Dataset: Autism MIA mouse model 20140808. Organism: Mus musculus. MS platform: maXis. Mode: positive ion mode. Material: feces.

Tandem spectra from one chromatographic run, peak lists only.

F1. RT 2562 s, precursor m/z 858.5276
120.963 / 4546
201.159 / 3333
207.997 / 6665
216.135 / 3940
447.302 / 3455
501.446 / 4060
652.530 / 4243
673.507 / 3516
771.516 / 3757
854.586 / 7578
855.565 / 4727
856.512 / 5093
856.572 / 3879
858.517 / 10000

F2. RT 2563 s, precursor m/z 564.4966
167.122 / 3999
210.923 / 3867
230.172 / 3066
305.174 / 3000
359.288 / 2866
362.923 / 3401
523.336 / 3333
533.839 / 3267
561.401 / 5068
561.487 / 4934
562.349 / 5000
562.359 / 5068
562.454 / 6333
562.533 / 10000

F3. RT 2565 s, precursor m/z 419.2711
122.056 / 2136
159.118 / 2136
160.117 / 2228
200.105 / 2455
202.120 / 4226
217.136 / 2773
279.086 / 2181
333.145 / 2455
344.166 / 3635
388.209 / 2410
416.244 / 2910
416.304 / 2590
416.345 / 2318
419.268 / 10000

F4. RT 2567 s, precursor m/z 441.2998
176.097 / 2419
177.157 / 2366
178.087 / 3118
182.079 / 2688
187.112 / 3547
218.158 / 2581
262.115 / 2581
361.378 / 2849
386.264 / 2903
397.268 / 3333
438.239 / 2527
438.300 / 5322
439.283 / 4785
441.294 / 10000

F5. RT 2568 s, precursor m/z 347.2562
227.115 / 3398
228.230 / 3203
303.194 / 2815
304.095 / 3398
306.966 / 2717
322.789 / 2039
330.223 / 2717
332.146 / 5923
334.181 / 3203
345.171 / 2233
345.203 / 2815
345.263 / 3398
345.326 / 777
347.257 / 10000

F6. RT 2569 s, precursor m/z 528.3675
242.109 / 4180
328.228 / 3560
333.207 / 2769
381.224 / 3108
400.245 / 7344
400.255 / 2937
457.322 / 5312
463.368 / 3333
485.378 / 3333
510.813 / 2712
512.339 / 10000
512.446 / 2712
514.342 / 3899
526.821 / 2712

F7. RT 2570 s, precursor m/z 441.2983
119.083 / 7264
136.904 / 6301
161.133 / 6166
177.165 / 7808
209.079 / 6301
299.267 / 8223
313.230 / 6850
315.207 / 8223
330.831 / 6031
371.170 / 6989
438.290 / 7124
439.127 / 7264
439.161 / 8083
439.342 / 10000

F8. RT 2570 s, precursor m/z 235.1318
173.089 / 3945
219.098 / 3394
223.824 / 1101
233.116 / 2111
235.130 / 10000

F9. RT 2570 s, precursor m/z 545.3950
117.093 / 4495
141.082 / 4587
164.069 / 4587
175.104 / 4863
186.123 / 5044
205.777 / 5229
215.183 / 5688
216.141 / 4495
385.136 / 4863
417.370 / 5137
525.492 / 7065
542.520 / 6606
543.385 / 7612
545.395 / 10000

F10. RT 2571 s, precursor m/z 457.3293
104.995 / 2500
124.938 / 5283
142.946 / 2075
159.088 / 2029
162.023 / 2217
303.128 / 1981
360.219 / 2311
437.201 / 5942
437.262 / 3962
438.199 / 5518
455.052 / 2075
455.216 / 7974
455.314 / 3491
457.325 / 10000

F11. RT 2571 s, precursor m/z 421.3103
79.952 / 3601
161.181 / 4480
187.098 / 4241
188.095 / 4160
200.111 / 4961
202.111 / 3601
203.186 / 3840
217.136 / 3921
251.111 / 3760
322.129 / 3840
348.207 / 4241
419.142 / 3760
419.264 / 10000
421.305 / 8882

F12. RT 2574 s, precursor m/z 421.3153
141.067 / 4016
187.090 / 3442
202.107 / 3525
205.172 / 4180
218.142 / 3689
228.842 / 3606
288.143 / 3442
318.147 / 4099
321.247 / 3196
353.278 / 3606
361.230 / 3279
419.252 / 4673
419.300 / 10000
419.397 / 4836

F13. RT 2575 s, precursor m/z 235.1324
151.912 / 425
193.118 / 3262
194.098 / 2695
196.095 / 2128
232.139 / 425
233.164 / 2908
235.130 / 10000

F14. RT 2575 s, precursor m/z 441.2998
107.080 / 2207
109.098 / 2583
123.075 / 2629
147.101 / 2159
163.120 / 2301
164.847 / 2629
233.079 / 2583
256.187 / 2394
340.285 / 2394
372.304 / 2488
383.257 / 2488
385.354 / 2534
438.267 / 2253
441.299 / 10000

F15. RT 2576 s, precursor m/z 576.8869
121.107 / 1530
135.003 / 1563
142.949 / 1530
201.105 / 1530
265.117 / 1593
303.200 / 2594
319.180 / 1593
359.313 / 1563
402.804 / 1905
436.259 / 1530
516.315 / 2594
537.219 / 2031
574.395 / 1812
576.887 / 10000

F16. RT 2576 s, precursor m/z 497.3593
162.068 / 3113
216.135 / 3445
216.158 / 3445
218.155 / 3376
226.949 / 6426
228.142 / 3113
271.252 / 3376
326.299 / 3376
362.680 / 3376
455.136 / 3179
461.415 / 3445
480.316 / 3376
495.331 / 10000
497.352 / 7749

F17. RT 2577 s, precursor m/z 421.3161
142.084 / 6971
149.022 / 5129
161.133 / 6971
162.139 / 5000
176.137 / 5921
205.101 / 5788
213.129 / 4867
218.142 / 5658
231.131 / 5921
351.162 / 6050
353.252 / 8683
354.273 / 5000
394.242 / 5263
419.274 / 10000

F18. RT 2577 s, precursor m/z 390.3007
151.119 / 2452
155.011 / 10000
162.050 / 1746
174.129 / 1934
209.147 / 1746
239.236 / 1746
245.228 / 1981
299.132 / 2642
306.185 / 2217
308.301 / 1887
364.967 / 1746
375.222 / 1934
388.291 / 4292
390.295 / 3066

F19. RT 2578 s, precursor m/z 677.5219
226.227 / 4493
260.222 / 3623
285.316 / 3768
326.314 / 4060
339.250 / 4637
374.276 / 3842
471.345 / 3842
537.496 / 4275
606.860 / 4204
645.381 / 3768
673.488 / 3768
674.504 / 7613
675.472 / 10000
675.556 / 6813

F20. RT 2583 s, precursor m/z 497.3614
145.106 / 4943
146.003 / 5391
185.118 / 4832
217.027 / 5054
227.014 / 5841
242.248 / 5280
333.410 / 7079
375.272 / 4832
381.360 / 4832
414.286 / 5054
419.135 / 6629
429.326 / 5956
495.350 / 10000
497.368 / 6629

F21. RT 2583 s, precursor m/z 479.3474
107.085 / 4609
130.070 / 4141
180.101 / 4766
191.184 / 4297
262.160 / 4141
268.258 / 7578
385.237 / 4375
448.370 / 4297
462.462 / 4219
463.478 / 5391
470.282 / 4219
477.260 / 4375
477.328 / 6172
479.349 / 10000

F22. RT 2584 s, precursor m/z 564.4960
202.127 / 7432
219.136 / 4772
225.107 / 5231
282.276 / 4772
358.342 / 4863
512.305 / 4863
561.411 / 5231
561.469 / 6147
562.350 / 6607
562.391 / 6330
562.435 / 10000
562.512 / 4772
562.851 / 8442
564.500 / 5782

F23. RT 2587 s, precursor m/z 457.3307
104.990 / 4924
120.971 / 1908
124.937 / 3855
133.113 / 1908
142.946 / 3245
144.059 / 1985
165.090 / 1794
201.161 / 2023
341.189 / 1985
383.281 / 1755
413.288 / 1794
437.207 / 10000
438.219 / 3015
455.214 / 5801

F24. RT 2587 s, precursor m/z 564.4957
145.046 / 3059
165.000 / 2825
192.059 / 3000
201.117 / 3411
297.152 / 3000
497.327 / 2764
532.370 / 2825
533.862 / 2942
561.384 / 3118
562.353 / 10000
562.459 / 6060
562.516 / 4236
562.865 / 3823
564.498 / 5527

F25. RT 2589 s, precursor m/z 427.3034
90.934 / 7380
133.049 / 7707
163.106 / 7380
166.108 / 10000
173.134 / 7215
177.094 / 7380
200.086 / 7873
207.105 / 7873
226.954 / 8527
274.247 / 7215
365.340 / 7541
394.243 / 7541
401.230 / 7380
424.381 / 8361

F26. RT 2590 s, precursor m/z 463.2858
189.141 / 3416
215.128 / 3044
244.177 / 2610
265.105 / 2920
295.347 / 2546
355.236 / 2856
358.282 / 3044
376.317 / 3230
388.205 / 2610
388.233 / 2546
396.096 / 3291
460.783 / 3105
461.334 / 3167
463.285 / 10000

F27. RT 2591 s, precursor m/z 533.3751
122.069 / 4494
267.164 / 3624
282.281 / 3841
442.077 / 3697
457.345 / 3914
507.286 / 3697
517.404 / 4131
519.138 / 3768
530.373 / 3624
530.411 / 4131
531.350 / 5653
531.389 / 10000
531.402 / 5146
533.372 / 7318

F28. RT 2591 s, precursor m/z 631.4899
209.110 / 4745
226.946 / 5255
286.015 / 4406
302.235 / 4322
337.228 / 5591
341.222 / 4406
355.183 / 4238
598.400 / 8644
598.910 / 9154
599.395 / 4406
628.413 / 8476
628.499 / 5084
628.764 / 5000
629.505 / 10000

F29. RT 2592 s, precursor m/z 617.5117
105.072 / 2307
212.059 / 2153
393.268 / 2076
400.752 / 2000
487.473 / 2076
614.447 / 2461
614.485 / 2076
614.742 / 2153
615.388 / 5117
615.405 / 4231
615.424 / 2153
615.475 / 4192
615.568 / 2384
617.510 / 10000

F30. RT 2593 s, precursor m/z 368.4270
108.081 / 5068
120.048 / 5913
121.101 / 5913
141.079 / 6479
149.136 / 6055
224.037 / 5210
284.295 / 6899
309.202 / 6338
324.334 / 10000
350.343 / 5493
355.281 / 5068
366.168 / 8594
366.351 / 6338
368.428 / 6479

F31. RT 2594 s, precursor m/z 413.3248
97.077 / 4055
145.087 / 2588
177.162 / 3428
184.081 / 2656
275.035 / 2798
283.204 / 2798
301.151 / 2517
302.266 / 2727
319.330 / 3428
356.147 / 2588
404.191 / 4756
410.352 / 3008
411.263 / 3706
413.321 / 10000

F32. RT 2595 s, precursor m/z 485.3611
100.070 / 1991
194.794 / 1991
200.094 / 2035
238.165 / 1991
309.129 / 2035
351.222 / 3506
426.320 / 4070
467.322 / 3333
482.301 / 2295
482.359 / 2380
483.290 / 1948
483.370 / 5630
483.432 / 2078
485.364 / 10000

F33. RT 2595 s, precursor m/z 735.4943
164.007 / 3697
184.073 / 7755
289.174 / 3769
470.679 / 3840
477.220 / 4347
508.425 / 4782
553.523 / 3697
576.378 / 3915
667.518 / 6014
731.584 / 4058
732.186 / 3915
732.476 / 4204
732.556 / 3769
733.529 / 10000

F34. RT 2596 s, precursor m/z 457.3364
104.990 / 1254
107.087 / 1279
109.109 / 1044
149.129 / 1305
174.095 / 1254
188.164 / 1254
204.103 / 1097
273.202 / 1175
366.203 / 1097
420.238 / 1593
437.199 / 3132
455.219 / 5771
455.345 / 1697
457.335 / 10000

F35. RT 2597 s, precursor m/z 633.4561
203.127 / 1382
255.141 / 1382
324.217 / 1500
413.329 / 1382
448.241 / 1559
563.529 / 1412
566.507 / 1382
598.401 / 2412
630.747 / 1382
631.424 / 3176
631.480 / 3206
631.490 / 3589
631.599 / 1412
633.456 / 10000

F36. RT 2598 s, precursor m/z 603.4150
249.196 / 2487
299.225 / 2698
307.726 / 2805
308.008 / 2856
321.245 / 2698
331.710 / 2646
599.404 / 4233
599.769 / 2593
599.874 / 3015
600.392 / 3440
601.409 / 4973
601.422 / 3704
601.484 / 4497
603.413 / 10000

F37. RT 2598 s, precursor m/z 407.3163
64.007 / 5044
80.083 / 5596
135.005 / 4221
191.173 / 4954
202.159 / 4771
203.179 / 4036
221.173 / 4036
248.167 / 4495
250.181 / 4312
251.183 / 4312
339.271 / 4404
361.345 / 4128
405.720 / 4128
407.320 / 10000

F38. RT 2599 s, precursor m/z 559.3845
123.045 / 1635
210.112 / 1859
240.188 / 1794
253.277 / 1635
270.313 / 1891
287.786 / 1571
547.645 / 1923
556.366 / 1827
556.433 / 3813
556.531 / 3462
556.887 / 1603
557.373 / 2595
557.441 / 3494
559.381 / 10000

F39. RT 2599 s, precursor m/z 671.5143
173.139 / 3535
313.223 / 2651
339.043 / 2559
363.210 / 2372
461.292 / 2559
603.397 / 2651
668.482 / 3022
668.553 / 4187
669.400 / 2559
669.462 / 3906
669.478 / 7207
669.526 / 3442
669.607 / 2465
671.517 / 10000

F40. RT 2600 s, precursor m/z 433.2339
158.963 / 1755
188.101 / 997
202.130 / 774
216.153 / 833
226.955 / 1101
251.089 / 818
313.277 / 1935
349.195 / 774
390.230 / 1399
401.345 / 878
404.269 / 789
415.235 / 1339
431.385 / 1012
433.231 / 10000

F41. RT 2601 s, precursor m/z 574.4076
146.121 / 3064
165.097 / 3123
218.118 / 7456
219.124 / 3064
234.147 / 3123
237.162 / 3005
380.289 / 3469
439.247 / 3816
540.330 / 3179
557.413 / 3123
571.385 / 3525
571.455 / 4104
572.392 / 10000
574.402 / 6646

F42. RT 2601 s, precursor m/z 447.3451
102.089 / 2487
175.109 / 2433
191.093 / 2595
192.112 / 2810
276.280 / 2595
318.708 / 2810
377.248 / 5137
378.245 / 2542
393.225 / 2433
401.218 / 2595
425.840 / 2810
427.370 / 2864
431.208 / 2433
447.344 / 10000

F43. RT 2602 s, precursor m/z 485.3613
119.100 / 419
172.974 / 374
224.976 / 351
247.087 / 374
254.183 / 358
254.237 / 503
336.227 / 381
383.281 / 381
415.352 / 374
435.040 / 366
458.797 / 412
482.303 / 396
483.372 / 526
485.362 / 10000

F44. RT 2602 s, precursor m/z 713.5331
123.128 / 5918
161.128 / 5918
184.067 / 10000
253.201 / 7235
282.177 / 5918
285.716 / 6578
470.291 / 7496
472.389 / 6578
549.460 / 6052
575.494 / 7496
643.534 / 6709
694.614 / 5918
711.503 / 9600
713.528 / 9731

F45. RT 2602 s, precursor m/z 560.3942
135.054 / 3114
155.098 / 3445
198.979 / 3777
203.183 / 3179
244.139 / 3046
321.176 / 3312
350.187 / 4371
444.837 / 4836
502.336 / 3312
557.321 / 4306
557.439 / 4637
557.521 / 4238
558.419 / 3378
560.394 / 10000

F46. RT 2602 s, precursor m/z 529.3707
116.068 / 2268
207.099 / 2681
218.116 / 2527
339.315 / 2268
356.286 / 2217
359.242 / 2166
371.097 / 2217
386.214 / 2423
440.361 / 2166
461.347 / 2217
497.357 / 2937
516.351 / 2217
527.353 / 7681
529.375 / 10000

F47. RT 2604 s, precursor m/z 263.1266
138.968 / 2108
142.904 / 2590
155.856 / 2710
169.969 / 2289
201.018 / 3193
217.224 / 1506
236.143 / 482
243.990 / 1506
260.957 / 723
261.133 / 8433
261.324 / 964
263.129 / 10000

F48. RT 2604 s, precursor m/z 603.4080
195.000 / 3105
215.134 / 2737
284.302 / 3000
302.014 / 2578
463.763 / 2683
511.973 / 3000
518.522 / 3000
599.869 / 2947
600.511 / 3052
601.376 / 4211
601.393 / 6787
601.403 / 2632
601.473 / 8687
603.408 / 10000

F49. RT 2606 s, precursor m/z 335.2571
112.038 / 2280
129.986 / 1801
139.041 / 1479
158.967 / 1880
226.939 / 1639
241.267 / 1240
254.065 / 1680
265.950 / 1680
265.986 / 1320
273.059 / 1320
308.363 / 1680
333.165 / 3320
333.322 / 1320
335.256 / 10000

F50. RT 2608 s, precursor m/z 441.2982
109.111 / 3311
134.094 / 3376
203.149 / 3511
224.124 / 2649
271.232 / 2715
329.139 / 3047
343.263 / 2781
357.221 / 3179
371.156 / 2649
377.274 / 3511
424.360 / 5562
427.314 / 2781
427.372 / 3906
441.300 / 10000

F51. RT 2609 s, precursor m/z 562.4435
144.073 / 1960
297.140 / 2000
302.221 / 2240
312.265 / 1840
385.287 / 2040
414.375 / 1920
430.910 / 1880
462.727 / 2040
520.442 / 2240
559.367 / 3760
559.463 / 2839
560.384 / 4961
560.461 / 2240
562.445 / 10000

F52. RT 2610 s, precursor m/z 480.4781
127.082 / 5331
161.057 / 5774
202.121 / 5666
221.189 / 6332
252.265 / 6445
361.196 / 5444
415.265 / 8442
423.283 / 5331
432.271 / 5888
462.468 / 7885
463.511 / 5666
478.452 / 7663
478.510 / 6110
480.473 / 10000

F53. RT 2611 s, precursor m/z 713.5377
184.079 / 2137
375.318 / 1793
527.251 / 1862
575.488 / 1793
575.516 / 3413
576.500 / 2896
579.518 / 2000
643.518 / 3276
645.502 / 1759
709.510 / 2620
710.140 / 1827
710.456 / 2551
711.495 / 3862
713.532 / 10000

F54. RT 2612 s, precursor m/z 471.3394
111.116 / 2213
137.009 / 1641
157.165 / 1794
199.005 / 1794
304.154 / 2061
323.218 / 2061
331.200 / 2100
405.287 / 1794
451.370 / 1641
456.419 / 1908
463.392 / 2213
468.293 / 1755
469.316 / 2864
471.334 / 10000

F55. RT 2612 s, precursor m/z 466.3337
115.089 / 3853
142.035 / 4592
207.140 / 4741
211.099 / 3481
212.158 / 3555
245.154 / 4443
268.168 / 4963
323.247 / 4297
340.193 / 10000
341.214 / 4443
366.245 / 3408
395.223 / 3630
417.246 / 4075
466.334 / 4443

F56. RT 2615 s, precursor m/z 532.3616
133.085 / 2265
175.228 / 2538
207.111 / 1914
210.115 / 1875
241.153 / 2265
331.196 / 2500
342.196 / 1796
435.148 / 2265
447.129 / 2382
464.372 / 1758
529.345 / 3280
529.359 / 2421
530.320 / 1835
532.362 / 10000

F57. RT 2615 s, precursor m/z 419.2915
146.997 / 2944
153.051 / 2393
301.208 / 2576
301.928 / 2086
351.222 / 2025
352.224 / 3005
361.292 / 2332
371.254 / 2639
378.271 / 2208
403.288 / 2025
416.293 / 1963
416.983 / 2944
417.322 / 1963
419.294 / 10000

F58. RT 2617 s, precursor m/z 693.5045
111.047 / 2856
152.042 / 3022
174.116 / 3076
185.007 / 2913
206.939 / 3625
303.229 / 3076
355.264 / 5000
373.280 / 4121
515.868 / 3462
691.395 / 3132
691.457 / 7197
691.529 / 4175
691.537 / 6758
693.496 / 10000

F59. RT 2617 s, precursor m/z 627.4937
157.128 / 6262
202.125 / 5148
244.143 / 5049
274.936 / 5754
287.203 / 5754
331.239 / 5049
383.207 / 5350
427.299 / 4645
526.216 / 4847
597.570 / 4645
624.495 / 4746
625.339 / 5656
625.481 / 9492
627.495 / 10000

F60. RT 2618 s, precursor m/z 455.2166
134.127 / 2996
137.958 / 2416
161.141 / 2222
175.144 / 2463
187.039 / 7007
195.036 / 2512
196.054 / 2656
325.299 / 2416
366.325 / 2803
409.328 / 2416
437.198 / 4204
453.211 / 2803
453.333 / 10000
455.215 / 7393
